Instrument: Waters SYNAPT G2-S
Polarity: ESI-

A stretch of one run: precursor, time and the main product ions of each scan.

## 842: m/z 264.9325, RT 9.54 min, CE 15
73.958 24
96.960 78
97.933 56
111.902 76
123.064 34
192.056 78
194.046 35
203.071 37
205.939 25
205.947 58
207.934 100
213.095 28
220.956 32

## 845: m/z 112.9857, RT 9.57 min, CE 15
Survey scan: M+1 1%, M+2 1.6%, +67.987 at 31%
51.995 31
57.952 27
60.885 35
66.926 20
68.975 100
69.933 19
70.936 36
75.020 43
76.067 26
76.966 24
83.899 31
87.953 26
89.866 26
90.041 22
92.993 20
96.933 36
97.915 20
99.923 14
99.927 34
103.886 35

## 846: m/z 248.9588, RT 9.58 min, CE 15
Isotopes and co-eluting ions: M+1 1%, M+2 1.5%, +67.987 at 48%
61.071 55
96.962 91
103.985 70
109.947 100
112.986 45
148.901 58
159.065 45
168.072 64
184.953 55

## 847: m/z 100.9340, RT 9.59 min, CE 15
99.923 72
99.928 100
100.934 94

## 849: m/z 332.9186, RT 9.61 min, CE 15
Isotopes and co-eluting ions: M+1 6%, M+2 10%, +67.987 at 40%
75.929 73
98.939 31
112.983 52
112.988 59
114.934 33
117.931 93
248.816 36
265.051 100

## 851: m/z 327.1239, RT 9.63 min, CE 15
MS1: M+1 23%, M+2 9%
53.033 17
56.889 18
59.925 22
63.967 25
99.926 20
99.929 29
100.931 19
116.929 100
117.929 24
122.136 21
135.008 26
155.815 18
174.006 17
194.982 34
217.140 27
249.094 20
262.993 24
264.306 19
280.285 19
284.310 23
293.718 17
327.123 65

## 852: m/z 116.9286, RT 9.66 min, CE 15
84.935 100
99.924 71
100.934 37
101.926 39
116.930 65

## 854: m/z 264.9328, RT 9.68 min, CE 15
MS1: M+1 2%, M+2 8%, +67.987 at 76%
96.962 100
100.901 33
114.934 60
166.865 53
181.046 35
187.051 37
194.055 44
197.112 53
199.855 51
200.859 37

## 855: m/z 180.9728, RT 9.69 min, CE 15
58.327 100
108.834 93
119.051 100

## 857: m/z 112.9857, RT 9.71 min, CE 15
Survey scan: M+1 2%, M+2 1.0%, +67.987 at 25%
50.973 20
62.938 26
63.089 31
70.993 19
73.893 20
74.048 17
85.886 34
85.981 22
92.964 100
93.906 17
99.923 47
99.927 38
106.022 22
107.852 23
109.886 43
110.868 31

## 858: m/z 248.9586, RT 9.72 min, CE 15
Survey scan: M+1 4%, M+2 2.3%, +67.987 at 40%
59.987 77
80.027 100
100.113 62
121.032 51
167.038 41

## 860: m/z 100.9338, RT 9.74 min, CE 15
83.932 100

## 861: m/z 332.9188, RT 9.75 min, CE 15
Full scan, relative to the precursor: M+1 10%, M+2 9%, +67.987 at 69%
60.904 45
163.183 73
225.014 94
237.941 52
251.040 67
268.968 100
314.771 64

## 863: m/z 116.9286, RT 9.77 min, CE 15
55.892 23
56.048 32
58.927 49
67.960 41
76.998 25
78.983 34
79.080 45
81.929 20
86.935 27
88.018 21
92.094 39
98.931 39
99.927 54
100.927 21
103.063 25
116.927 100

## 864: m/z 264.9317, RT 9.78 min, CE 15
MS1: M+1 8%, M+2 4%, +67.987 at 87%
93.076 38
125.931 79
128.035 62
135.045 38
161.028 49
196.094 100
197.152 74
199.850 41
211.166 92

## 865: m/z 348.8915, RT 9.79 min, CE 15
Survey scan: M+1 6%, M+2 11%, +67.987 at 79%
98.048 21
111.966 28
112.986 100
116.929 34
134.046 23
136.891 19
144.924 36
162.977 18
176.890 15
176.894 38
214.242 48
259.153 40
272.125 25
274.127 25
283.257 20
308.113 17
310.129 29
321.132 37
332.000 18
346.094 26

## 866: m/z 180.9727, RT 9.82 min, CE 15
79.711 45
87.560 88
116.927 100
151.615 67
166.351 55

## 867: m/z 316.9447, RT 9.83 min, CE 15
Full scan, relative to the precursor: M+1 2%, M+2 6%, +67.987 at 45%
70.924 39
102.934 23
175.960 100
184.130 15
184.840 19
190.062 56
197.189 15
203.859 27
206.042 19
231.982 43
232.130 37
245.954 17

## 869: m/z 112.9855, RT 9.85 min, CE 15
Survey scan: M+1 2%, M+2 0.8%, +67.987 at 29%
52.965 35
63.083 35
71.065 33
73.082 59
76.896 81
83.077 40
88.877 59
88.898 33
92.870 44
96.863 100
96.892 30
97.953 80
99.926 54
100.118 30
102.024 26
102.895 33

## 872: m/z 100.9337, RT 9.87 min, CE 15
56.386 100
83.930 53
100.934 53

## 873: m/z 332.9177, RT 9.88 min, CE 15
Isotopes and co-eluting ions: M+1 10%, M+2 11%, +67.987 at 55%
99.923 48
112.986 55
116.928 50
135.043 85
192.871 80
196.903 100
204.960 50
244.131 55
259.987 50
265.150 55

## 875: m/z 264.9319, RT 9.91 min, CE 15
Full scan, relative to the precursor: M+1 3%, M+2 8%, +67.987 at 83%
84.919 48
99.929 48
117.024 66
118.025 43
128.131 62
136.967 43
139.183 71
146.889 48
182.900 57
189.101 49
190.060 55
195.009 49
212.886 63
232.863 100
238.261 43
242.764 68
252.978 46
254.835 43
256.275 43
257.866 48
259.815 57
262.737 48

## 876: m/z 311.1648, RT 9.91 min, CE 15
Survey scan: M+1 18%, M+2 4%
56.087 4
79.958 10
93.012 5
93.036 9
99.925 15
100.933 8
116.930 8
119.050 9
120.054 3
120.101 5
161.098 6
183.012 100
185.004 4
197.026 33
197.031 12
198.027 5
205.158 35
211.044 8
227.055 4
247.136 4
286.182 4
311.166 86

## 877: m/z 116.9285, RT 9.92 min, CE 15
60.820 81
68.288 84
99.926 100

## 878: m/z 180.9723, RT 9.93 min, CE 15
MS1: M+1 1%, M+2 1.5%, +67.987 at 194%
112.557 100
119.051 46
161.891 28

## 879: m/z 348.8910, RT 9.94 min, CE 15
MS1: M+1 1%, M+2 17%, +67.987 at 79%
79.956 51
100.934 51
112.983 75
112.988 39
116.929 35
147.042 63
157.061 84
167.002 33
209.042 65
263.008 100
263.109 84
272.132 56
287.984 51
303.062 44

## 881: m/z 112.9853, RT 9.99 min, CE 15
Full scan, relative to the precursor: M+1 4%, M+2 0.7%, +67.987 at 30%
56.892 41
58.016 53
61.059 41
71.876 41
80.968 70
86.879 54
87.036 51
92.911 84
93.994 62
96.048 95
96.910 54
97.932 65
99.925 81
101.008 54
110.888 100

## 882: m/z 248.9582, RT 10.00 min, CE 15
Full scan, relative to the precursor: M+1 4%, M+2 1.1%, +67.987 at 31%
108.083 100
144.924 64
146.045 77
205.089 41

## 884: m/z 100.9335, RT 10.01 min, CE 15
67.985 83
84.939 100
100.934 89

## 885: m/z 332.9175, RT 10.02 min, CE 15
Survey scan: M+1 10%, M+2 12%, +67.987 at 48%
100.933 53
112.986 79
113.898 46
118.972 67
152.905 46
206.022 49
222.080 82
225.040 72
261.078 100
265.050 38
265.148 74

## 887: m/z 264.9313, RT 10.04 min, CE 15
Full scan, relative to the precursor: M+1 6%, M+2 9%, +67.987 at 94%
67.982 28
90.988 33
96.960 24
103.943 100
112.104 23
115.943 40
130.869 50
135.035 25
156.080 25
162.050 46
165.034 50
166.193 22
166.984 25
177.952 34
190.866 39
201.212 61
205.163 25
207.046 47
243.938 37
244.955 23
245.822 28
250.799 42

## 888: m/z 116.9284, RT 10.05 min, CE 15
63.346 55
64.627 100
70.511 78
75.498 52
97.674 48
99.925 55

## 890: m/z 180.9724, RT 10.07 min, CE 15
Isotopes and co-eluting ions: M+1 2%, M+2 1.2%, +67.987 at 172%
78.481 100
79.959 53
119.048 76

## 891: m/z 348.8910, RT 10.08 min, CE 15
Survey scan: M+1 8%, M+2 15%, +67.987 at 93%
98.939 46
100.934 100
112.988 73
119.904 36
121.029 40
159.893 38
161.987 53
177.092 58
197.984 75
232.979 33
235.170 66
236.849 51
267.800 75
292.140 27
311.339 38
343.001 51

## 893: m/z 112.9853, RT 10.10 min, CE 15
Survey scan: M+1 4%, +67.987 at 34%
51.959 97
58.940 67
66.910 42
74.002 62
76.877 100
78.907 76
80.041 72
81.104 45
87.053 87
87.882 58
99.929 94
105.938 45

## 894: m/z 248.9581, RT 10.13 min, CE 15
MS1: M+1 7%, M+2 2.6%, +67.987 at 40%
100.934 100
116.929 95
169.014 36
234.113 38

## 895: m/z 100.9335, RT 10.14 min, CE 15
58.731 100
60.392 49
83.262 51
84.045 92

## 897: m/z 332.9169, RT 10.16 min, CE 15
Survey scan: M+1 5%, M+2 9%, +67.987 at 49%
101.934 39
112.988 100
118.993 66
121.895 52
132.904 38
169.067 27
180.978 29
205.159 32
219.064 24
223.040 47
227.966 31
231.178 31
268.233 32
312.381 42

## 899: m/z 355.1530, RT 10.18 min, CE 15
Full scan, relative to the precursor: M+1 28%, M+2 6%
102.932 27
102.956 27
113.963 19
116.928 62
144.020 18
152.100 19
156.976 19
200.035 24
201.059 25
206.150 21
213.808 23
294.267 18
296.160 19
303.036 21
310.363 25
311.165 71
327.275 25
331.357 36
331.688 20
332.771 18
345.319 23
355.153 100

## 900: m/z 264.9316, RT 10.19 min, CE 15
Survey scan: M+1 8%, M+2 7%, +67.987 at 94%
56.074 18
93.020 27
105.038 20
111.054 18
181.048 18
199.846 20
200.846 27
220.941 22
228.008 100

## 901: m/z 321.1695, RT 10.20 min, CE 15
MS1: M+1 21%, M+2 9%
80.965 47
116.928 49
143.051 36
145.056 36
158.884 29
159.893 100
193.160 35
195.011 36
218.835 36
223.040 31
227.809 29
280.110 31
321.169 51

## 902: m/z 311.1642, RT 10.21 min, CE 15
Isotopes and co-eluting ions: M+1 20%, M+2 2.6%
101.934 3
116.055 3
119.047 11
119.054 2
142.064 5
156.992 4
170.002 3
178.849 2
183.012 55
184.017 11
185.004 4
185.117 3
186.005 6
196.017 3
197.027 17
198.030 13
199.849 3
201.089 3
205.156 7
238.832 3
296.947 3
311.164 100

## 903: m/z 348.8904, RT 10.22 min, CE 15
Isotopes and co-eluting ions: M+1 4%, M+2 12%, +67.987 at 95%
53.046 100
96.962 33
112.984 34
116.930 50
194.088 33
233.153 38
284.272 26

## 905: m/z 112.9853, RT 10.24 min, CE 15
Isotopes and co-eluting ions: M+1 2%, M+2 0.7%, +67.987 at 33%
56.010 60
64.906 24
73.041 44
78.019 27
87.001 42
89.087 36
99.926 100
102.016 29
102.047 62
108.093 41

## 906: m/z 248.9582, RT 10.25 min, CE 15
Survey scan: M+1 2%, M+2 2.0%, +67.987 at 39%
167.042 82
174.861 55
202.050 100
232.828 53

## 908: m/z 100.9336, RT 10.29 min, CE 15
100.414 100

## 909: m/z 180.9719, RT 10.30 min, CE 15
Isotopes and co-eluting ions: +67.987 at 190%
56.913 19
99.929 29
114.949 100
119.261 21
168.529 24

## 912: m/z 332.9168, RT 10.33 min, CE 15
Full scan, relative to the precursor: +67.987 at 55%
99.925 59
101.936 66
123.007 100
245.035 53
257.050 50
286.208 50
289.039 56
316.777 50

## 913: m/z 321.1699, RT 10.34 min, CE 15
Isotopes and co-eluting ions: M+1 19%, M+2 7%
117.928 50
139.002 100
144.906 55
183.012 47
186.997 81
192.984 36
197.029 45
216.840 45
233.142 50
251.071 43
321.166 60

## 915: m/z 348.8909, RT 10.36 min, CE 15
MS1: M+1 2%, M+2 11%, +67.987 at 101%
100.933 62
112.984 85
159.895 48
168.865 50
184.018 90
185.855 100
200.858 70
201.014 48
227.036 43

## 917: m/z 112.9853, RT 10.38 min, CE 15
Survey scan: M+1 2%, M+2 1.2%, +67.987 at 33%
60.943 100
67.023 62
72.891 47
78.929 46
79.013 89
82.091 51
92.002 49
98.094 62
99.923 53
99.927 74
102.031 95
108.081 51

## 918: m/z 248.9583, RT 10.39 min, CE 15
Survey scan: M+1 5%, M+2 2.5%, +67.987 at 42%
113.990 98
118.030 37
119.042 98
140.024 49
205.009 83
207.154 100
207.968 59
219.082 68

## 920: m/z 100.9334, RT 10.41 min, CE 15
52.706 100

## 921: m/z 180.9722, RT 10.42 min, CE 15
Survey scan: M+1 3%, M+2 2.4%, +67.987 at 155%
77.170 88
92.918 42
140.997 100

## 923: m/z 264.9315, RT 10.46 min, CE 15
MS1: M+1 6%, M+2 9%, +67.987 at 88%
52.934 75
54.010 51
56.010 57
57.084 36
58.983 67
97.854 41
100.076 48
100.898 32
108.018 32
136.056 32
145.849 36
164.952 100
177.954 41
178.943 71
179.888 33
186.865 35
193.954 57
199.136 46
214.757 86
228.041 70
244.278 49
245.804 49

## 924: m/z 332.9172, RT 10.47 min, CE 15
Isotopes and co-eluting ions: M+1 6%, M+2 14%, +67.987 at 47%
99.924 32
112.986 100
113.987 64
149.024 20
152.997 54
216.020 23
218.031 42
223.776 20
234.030 65
237.200 30
265.038 22
309.344 23
309.875 35

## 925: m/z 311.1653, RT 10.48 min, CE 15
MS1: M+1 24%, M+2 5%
55.935 3
81.033 6
93.079 8
100.933 4
119.050 13
148.981 5
183.012 100
184.019 11
185.015 8
197.020 9
197.027 25
197.165 4
198.024 6
205.157 13
206.000 6
206.166 19
225.056 5
232.020 5
239.074 3
245.027 6
297.038 3
311.165 91

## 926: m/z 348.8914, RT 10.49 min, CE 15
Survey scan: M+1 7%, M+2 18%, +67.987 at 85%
100.933 56
104.035 58
112.987 97
138.889 39
147.012 42
182.043 66
211.041 100
214.003 44
240.050 44
249.090 50

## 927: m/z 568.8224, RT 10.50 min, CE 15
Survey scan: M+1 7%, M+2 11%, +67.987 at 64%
100.934 6
101.102 9
112.985 100
116.927 6
144.922 14
146.987 7
158.989 11
162.906 10
202.045 8
206.988 6
247.947 8
248.956 23
254.968 7
273.167 6
321.178 7
348.812 6
393.829 11
440.259 10
523.329 8

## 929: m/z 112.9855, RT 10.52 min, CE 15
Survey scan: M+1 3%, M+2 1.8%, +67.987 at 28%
53.952 59
57.000 70
65.081 44
75.082 44
78.055 41
85.021 56
93.038 50
95.026 76
99.927 100
101.088 79
109.035 47

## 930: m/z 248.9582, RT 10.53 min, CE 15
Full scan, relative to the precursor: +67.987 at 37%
62.223 42
121.031 40
167.068 89
178.261 62
186.732 100

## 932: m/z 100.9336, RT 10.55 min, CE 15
72.425 66
82.260 100
83.120 52
88.813 59
95.566 52

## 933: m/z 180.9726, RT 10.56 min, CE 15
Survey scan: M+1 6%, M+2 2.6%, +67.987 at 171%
173.357 100
